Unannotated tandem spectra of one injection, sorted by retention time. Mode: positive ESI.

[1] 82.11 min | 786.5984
Mass,Int. %
184.019,100
392.347,4
504.342,3
602.886,2
603.488,2
687.353,2
688.571,4
704.111,3
727.738,7
728.645,4
732.850,3
740.728,3
750.665,3
756.973,4
768.852,20
769.849,6

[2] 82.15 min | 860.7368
Mass,Int. %
184.007,100
185.045,17
186.081,9
504.489,4
578.336,6
604.178,9
660.699,3
736.782,5
772.596,4
800.640,6
801.581,8
802.731,4
803.669,3
819.101,3
820.243,4
842.650,23
843.672,13
851.545,5

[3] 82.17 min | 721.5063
Mass,Int. %
184.067,64
397.363,12
465.321,20
497.358,17
504.605,10
511.574,12
534.476,22
575.560,10
599.559,12
632.299,10
634.513,11
649.396,13
662.378,55
664.498,16
679.497,28
704.438,100
705.461,91
712.903,15

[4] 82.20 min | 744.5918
Mass,Int. %
184.114,100
184.894,6
419.444,6
460.390,6
508.404,8
603.624,36
642.599,8
646.822,7
656.608,6
684.028,14
684.647,31
685.576,31
686.217,14
702.556,11
708.466,8
726.197,37
726.896,16
727.670,25

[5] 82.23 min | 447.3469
Mass,Int. %
141.082,59
149.026,4
289.106,100
307.187,27
387.111,3
389.136,3
429.388,6
430.169,2
431.182,3
447.351,10

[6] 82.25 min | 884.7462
Mass,Int. %
184.006,100
184.967,4
602.623,2
701.807,4
823.816,2
824.821,4
825.830,4
866.006,3
866.888,3
867.762,4

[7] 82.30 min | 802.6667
Mass,Int. %
183.971,100
546.778,3
742.464,3
759.607,3
784.698,6
785.857,3

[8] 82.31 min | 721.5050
Mass,Int. %
184.028,100
387.131,11
492.475,10
576.489,17
579.727,9
580.486,10
594.332,9
597.476,14
638.645,9
643.511,10
661.408,10
678.198,9
685.615,11
691.531,13
702.829,44
703.584,51
704.416,18
712.018,37

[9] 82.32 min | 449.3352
Mass,Int. %
141.109,11
142.163,15
179.084,8
290.190,17
291.186,17
364.410,8
389.161,66
390.951,54
392.190,8
403.317,8
405.133,13
406.057,9
408.198,11
413.217,19
430.460,10
431.327,100
432.203,32
440.324,16

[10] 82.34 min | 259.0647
Mass,Int. %
103.125,8
135.079,11
156.986,19
159.203,9
170.143,8
174.935,39
182.009,10
185.224,55
189.130,9
199.066,50
203.191,37
215.094,11
217.149,52
223.138,24
227.149,44
231.143,9
241.232,100
242.178,21

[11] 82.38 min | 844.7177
Mass,Int. %
183.989,100
185.107,2
464.340,8
490.372,3
508.884,3
560.924,3
566.568,3
588.666,4
659.723,3
783.156,3
784.449,7
785.635,18
801.932,3
802.823,3
808.768,4
815.087,3
826.784,22
827.661,3

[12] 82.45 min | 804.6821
Mass,Int. %
184.002,100
566.518,4
591.397,7
621.820,4
663.629,4
745.648,6
761.594,2
786.599,14
787.564,10

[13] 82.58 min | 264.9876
Mass,Int. %
221.993,8
222.977,100
223.978,53
224.979,18
247.972,3
264.987,47

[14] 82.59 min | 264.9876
Mass,Int. %
113.071,3
123.145,7
135.091,5
149.170,9
149.937,3
165.185,6
177.085,11
181.143,12
191.134,5
193.133,4
205.175,9
207.162,21
218.180,5
219.162,10
221.928,13
246.204,14
247.250,100
248.167,8

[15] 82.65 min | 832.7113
Mass,Int. %
184.023,100
185.016,11
186.132,3
355.144,3
789.513,2
814.703,10
815.435,3

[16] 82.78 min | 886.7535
Mass,Int. %
184.013,100
185.065,19
478.515,5
537.541,5
539.969,5
546.938,8
603.900,5
609.222,5
630.788,7
825.714,12
826.567,31
827.825,6
828.783,6
844.297,9
851.945,6
854.789,6
868.456,15
869.353,18

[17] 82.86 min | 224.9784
Mass,Int. %
168.911,15
197.098,16
207.144,100
208.210,20
221.170,18

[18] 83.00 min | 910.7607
Mass,Int. %
184.126,76
599.690,17
625.653,13
626.669,23
627.667,38
628.588,18
650.716,16
823.869,13
825.778,62
850.651,50
851.779,100
852.807,43
864.050,12
866.943,12
878.832,17
892.637,25
893.424,45
909.224,12

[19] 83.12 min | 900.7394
Mass,Int. %
183.982,100
492.463,11
600.564,7
601.672,43
603.640,30
618.466,11
620.764,8
621.579,15
715.785,11
717.585,8
738.827,7
840.730,13
841.743,73
864.686,7
870.677,7
881.954,18
882.841,23
883.866,71

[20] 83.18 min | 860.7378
Mass,Int. %
183.985,100
185.056,34
186.047,11
478.353,3
604.351,5
706.820,2
736.643,4
773.677,5
801.316,8
802.040,3
802.673,3
805.232,4
816.658,4
817.551,4
824.063,4
842.990,15
843.878,7
850.929,5

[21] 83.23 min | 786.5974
Mass,Int. %
184.011,100
392.381,2
503.497,4
522.494,3
645.635,3
692.198,2
722.587,2
724.783,4
726.601,5
727.657,5
743.449,3
751.687,3
768.621,16
769.452,7

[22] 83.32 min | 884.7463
Mass,Int. %
183.990,100
184.996,2
504.480,2
599.575,2
600.634,2
601.575,3
799.573,2
824.664,4
825.751,5
866.744,5
867.697,5

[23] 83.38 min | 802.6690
Mass,Int. %
184.000,100
742.685,3
744.736,3
770.655,3
784.652,7
785.691,3

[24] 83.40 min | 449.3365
Mass,Int. %
141.084,23
142.166,12
179.066,8
291.184,35
308.129,13
309.238,9
364.328,11
388.058,12
389.166,64
390.065,17
391.118,36
406.240,21
407.164,16
408.357,12
413.314,8
431.299,100
432.354,44
440.527,17

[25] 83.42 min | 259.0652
Mass,Int. %
129.084,17
145.136,13
156.961,24
175.031,28
185.096,23
189.178,13
199.076,83
201.151,45
203.208,17
213.157,13
215.156,11
216.089,13
217.062,36
230.154,13
231.149,22
240.233,49
241.171,100
242.115,53

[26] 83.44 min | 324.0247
Mass,Int. %
167.948,2
179.154,3
219.150,2
222.183,3
230.189,4
239.227,7
263.992,100
265.070,51
266.233,5
267.113,4
268.211,3
273.194,3
277.205,5
278.239,6
305.350,29
306.205,15
307.059,7

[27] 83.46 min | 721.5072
Mass,Int. %
183.967,60
353.365,12
493.482,14
495.535,9
533.547,24
598.454,14
661.630,18
662.583,26
664.388,17
665.167,16
666.416,9
678.098,11
679.457,22
685.984,17
703.497,13
704.602,41
705.418,100
712.867,11

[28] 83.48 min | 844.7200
Mass,Int. %
184.022,100
538.401,3
580.452,4
639.794,3
659.706,11
721.048,3
742.598,6
749.342,3
751.456,3
759.490,7
782.962,3
784.607,12
785.682,18
786.830,4
816.848,3
826.001,7
826.757,17
827.690,8

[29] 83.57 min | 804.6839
Mass,Int. %
184.035,100
185.030,6
591.443,5
654.441,2
663.415,5
698.111,2
741.324,2
744.337,4
745.455,4
746.597,3
760.810,3
761.573,5
769.830,2
786.635,14
787.407,5

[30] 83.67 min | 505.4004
Mass,Int. %
221.009,5
299.192,5
403.736,5
417.277,14
429.333,7
443.229,7
445.215,34
447.225,23
459.332,10
461.438,7
463.196,5
469.405,14
478.538,5
484.052,5
487.345,100
488.347,38
489.155,8
496.864,41

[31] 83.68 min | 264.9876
Mass,Int. %
221.992,8
222.977,100
223.978,59
224.979,20
247.972,4
264.987,79

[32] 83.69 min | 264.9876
Mass,Int. %
149.036,5
151.178,6
180.206,5
181.038,8
187.161,9
191.227,6
193.129,7
201.027,5
205.096,10
219.126,9
222.204,7
223.280,18
229.222,18
230.178,6
236.201,6
246.247,29
247.148,100
248.162,14

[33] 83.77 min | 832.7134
Mass,Int. %
184.011,100
185.062,9
355.144,3
649.740,2
774.453,2
814.536,9
815.563,3

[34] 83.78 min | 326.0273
Mass,Int. %
233.232,3
265.002,4
265.982,100
266.978,38
284.022,2
307.168,4
308.212,12

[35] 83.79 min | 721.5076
Mass,Int. %
183.994,100
185.081,6
405.202,7
451.387,7
464.338,7
483.379,8
533.509,10
542.035,6
551.158,7
581.443,10
661.476,21
663.535,10
678.804,13
698.331,7
702.651,14
703.571,46
704.310,11
711.983,9

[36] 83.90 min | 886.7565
Mass,Int. %
183.972,93
185.052,18
535.360,4
579.913,5
601.596,8
604.280,12
618.575,5
630.443,4
701.811,5
801.064,8
826.631,23
827.765,6
851.838,6
854.527,5
868.001,7
868.755,40
869.835,7
886.750,100

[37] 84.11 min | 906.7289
Mass,Int. %
95.085,2
97.101,5
111.117,4
125.000,3
146.982,38
184.073,100
701.679,16
723.661,15
847.653,33
906.731,3

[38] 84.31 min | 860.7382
Mass,Int. %
184.097,100
185.090,22
186.065,9
561.435,3
590.338,2
604.537,2
631.549,2
675.526,3
722.239,3
773.681,5
799.647,3
800.710,8
801.727,6
802.617,9
827.153,2
842.535,17
843.535,15

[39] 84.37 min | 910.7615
Mass,Int. %
184.121,60
600.697,22
625.709,11
628.372,29
644.673,10
654.412,12
728.011,9
779.007,10
825.692,61
847.746,9
850.628,50
851.787,75
852.711,100
854.351,9
892.029,17
892.872,40
893.717,39
901.295,13

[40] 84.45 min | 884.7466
Mass,Int. %
183.983,100
185.066,2
601.844,2
627.577,3
701.786,4
824.759,5
825.748,6
826.593,3
866.323,4
867.241,3

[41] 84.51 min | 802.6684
Mass,Int. %
183.987,100
184.934,3
538.601,3
721.451,2
741.773,2
742.478,4
759.562,7
784.598,7
785.980,3

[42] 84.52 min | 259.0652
Mass,Int. %
135.088,7
157.015,11
159.168,11
161.130,16
185.111,21
189.156,14
191.194,7
199.189,48
200.169,13
203.181,13
213.144,17
216.064,21
217.155,51
223.243,14
227.261,27
231.272,32
241.149,100
242.123,18

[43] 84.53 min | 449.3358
Mass,Int. %
142.106,8
290.267,12
291.293,17
308.284,8
309.270,9
331.164,7
389.192,39
391.222,30
392.292,7
393.318,7
403.400,7
405.384,8
406.085,10
413.406,8
430.745,17
431.473,100
432.404,24
433.196,9

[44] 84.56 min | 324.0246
Mass,Int. %
173.123,6
196.235,4
205.171,4
247.269,5
249.115,4
264.004,100
265.086,58
266.176,8
268.334,7
271.034,4
276.111,9
277.169,9
281.312,4
289.068,6
293.081,5
305.308,51
306.232,34
307.203,6

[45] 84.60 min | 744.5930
Mass,Int. %
183.980,100
406.102,5
460.364,10
603.502,25
607.703,5
632.057,6
683.686,11
684.628,48
685.576,14
686.180,10
687.209,10
701.694,15
702.432,8
709.206,9
714.109,9
725.944,57
726.784,31
727.671,32

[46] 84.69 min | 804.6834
Mass,Int. %
184.018,100
185.065,7
186.098,4
481.197,2
533.415,2
561.389,3
566.524,3
591.401,10
621.642,4
663.675,4
673.123,2
744.544,7
745.630,9
761.631,3
762.494,2
774.686,3
786.667,9
787.530,9

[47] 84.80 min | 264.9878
Mass,Int. %
221.993,8
222.977,100
223.978,57
224.979,19
247.972,4
264.987,78

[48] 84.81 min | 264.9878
Mass,Int. %
111.149,10
125.084,11
149.129,14
167.185,22
177.172,26
179.083,20
181.135,11
201.015,8
206.010,13
207.138,40
209.179,27
218.153,10
223.143,10
228.189,8
237.207,14
246.169,22
247.284,100
248.191,15

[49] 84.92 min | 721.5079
Mass,Int. %
184.032,100
397.412,9
533.539,14
591.694,8
594.406,11
595.454,14
597.631,9
639.496,8
659.767,8
660.927,20
661.704,16
662.683,9
663.525,9
691.535,18
692.652,11
702.830,26
703.668,53
704.587,17

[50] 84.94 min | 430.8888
Mass,Int. %
208.910,10
210.900,6
318.920,53
320.927,100
343.041,2
413.350,3

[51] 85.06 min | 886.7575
Mass,Int. %
184.004,87
185.079,10
283.105,4
504.513,3
601.645,3
602.668,3
630.371,8
703.734,4
799.757,9
801.824,5
826.709,12
827.959,6
828.867,7
850.323,4
868.181,18
869.296,26
877.829,4
886.755,100

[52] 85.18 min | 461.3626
Mass,Int. %
141.098,10
155.107,13
289.200,26
303.281,15
321.216,21
379.098,8
385.231,9
387.299,14
401.181,48
402.187,15
403.250,40
405.340,8
416.459,14
417.319,23
426.307,8
443.316,100
444.269,26
452.129,10

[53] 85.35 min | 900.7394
Mass,Int. %
184.023,100
492.562,8
524.519,7
601.657,31
603.672,34
618.689,8
621.649,15
715.717,8
751.787,7
789.081,7
840.723,11
841.697,80
842.686,20
865.970,9
882.349,24
883.527,75
884.238,7
892.037,12

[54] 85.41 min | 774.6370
Mass,Int. %
183.958,100
185.007,2
510.452,4
518.419,2
523.658,3
730.407,3
731.483,11
732.358,2
756.550,11
757.797,3

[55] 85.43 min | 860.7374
Mass,Int. %
183.992,100
185.091,26
186.026,14
474.164,3
604.428,3
675.673,7
677.709,7
714.713,3
773.509,9
800.693,3
801.601,4
802.550,5
803.284,5
824.611,4
830.656,3
842.063,5
842.808,19
843.736,10

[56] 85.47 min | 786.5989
Mass,Int. %
183.981,100
392.333,2
504.593,3
522.443,4
530.528,3
574.459,3
701.379,2
702.548,2
726.458,5
727.611,9
743.318,3
754.461,2
768.696,18
777.102,2

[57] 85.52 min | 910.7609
Mass,Int. %
184.002,23
504.419,4
561.754,3
626.094,5
627.133,5
627.906,8
766.812,3
812.847,4
822.674,4
824.755,4
825.750,16
850.646,21
851.748,28
852.813,17
869.289,4
892.447,12
893.638,12
910.751,100

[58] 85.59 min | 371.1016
Mass,Int. %
259.092,4
283.155,3
311.113,5
329.051,4
353.215,9
354.137,2
355.035,100
362.139,3

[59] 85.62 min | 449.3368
Mass,Int. %
290.347,17
291.168,18
308.218,10
349.274,9
375.149,10
385.274,8
389.063,47
390.044,23
391.030,20
392.354,10
393.116,16
403.259,9
405.019,9
406.318,18
413.351,8
431.315,100
432.210,29
433.243,9

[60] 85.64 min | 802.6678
Mass,Int. %
183.965,100
546.591,3
560.102,2
704.801,2
728.969,2
742.753,3
743.784,3
759.642,4
784.472,8
785.953,5

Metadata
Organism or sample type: Homo sapiens
Mass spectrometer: LTQ Orbitrap Velos
Time: 36 h
Material: cultured lung cells, lipid extract
Treatment: mock infection
Strain: Calu-3
Extract: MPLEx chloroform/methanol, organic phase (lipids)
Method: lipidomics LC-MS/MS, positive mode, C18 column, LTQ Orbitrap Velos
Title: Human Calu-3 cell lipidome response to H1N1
